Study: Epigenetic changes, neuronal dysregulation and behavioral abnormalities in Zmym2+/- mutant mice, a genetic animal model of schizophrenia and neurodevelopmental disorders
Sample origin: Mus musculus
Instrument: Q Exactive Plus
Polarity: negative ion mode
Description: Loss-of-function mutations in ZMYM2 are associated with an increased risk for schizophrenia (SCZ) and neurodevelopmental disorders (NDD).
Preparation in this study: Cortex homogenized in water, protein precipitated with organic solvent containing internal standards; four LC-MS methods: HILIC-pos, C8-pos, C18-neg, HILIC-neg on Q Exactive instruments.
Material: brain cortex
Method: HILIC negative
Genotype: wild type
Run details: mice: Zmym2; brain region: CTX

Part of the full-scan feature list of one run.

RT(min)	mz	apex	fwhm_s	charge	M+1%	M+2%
1.67	148.063	1.6e5	13	-	-	-
1.67	122.976	1.5e5	4	-	-	-
1.68	123.056	2.5e5	1	-	-	-
1.68	73.029	3.7e5	2	-	-	-
1.68	153.039	1.9e5	2	-	-	-
1.69	101.024	9.9e5	14	-	-	-
1.69	111.028	3.4e5	4	-	-	-
1.69	129.061	2.0e5	6	-	-	-
1.70	122.025	3.7e5	2	-	-	-
1.71	134.047	1.4e6	2	1	6	-
1.71	137.036	1.4e5	9	-	-	-
1.71	162.983	1.4e5	3	-	-	-
1.71	143.046	3.7e5	17	-	-	-
1.71	100.040	2.0e5	6	-	-	-
1.71	94.030	1.2e5	4	-	-	-
1.71	166.080	1.2e5	15	-	-	-
1.72	97.988	8.3e5	5	-	-	-
1.72	626.349	2.0e5	36	-	-	-
1.73	89.024	1.2e6	11	-	-	-
1.73	266.090	3.1e5	11	-	-	-
1.73	602.347	2.9e5	38	-	-	-
1.73	95.997	3.3e5	10	-	-	-
1.74	111.028	5.9e5	3	-	-	-
1.74	122.025	4.8e5	2	-	-	-
1.74	100.934	3.6e5	12	-	-	-
1.74	73.029	3.4e5	2	-	-	-
1.74	76.970	1.1e6	2	-	-	-
1.74	94.981	4.8e5	2	-	-	-
1.74	581.367	3.4e5	35	-	-	-
1.74	100.040	2.0e5	12	-	-	-
1.74	200.047	1.2e5	5	-	-	-
1.75	96.045	1.2e5	4	-	-	-
1.75	580.363	9.9e5	39	-	-	-
1.76	82.030	1.2e6	5	-	-	-
1.76	75.009	2.2e5	8	-	-	-
1.76	126.056	1.7e5	10	-	-	-
1.76	112.986	1.1e5	13	-	-	-
1.76	100.934	3.2e5	2	-	-	-
1.77	87.045	1.3e5	3	-	-	-
1.77	116.929	1.2e5	39	-	-	-
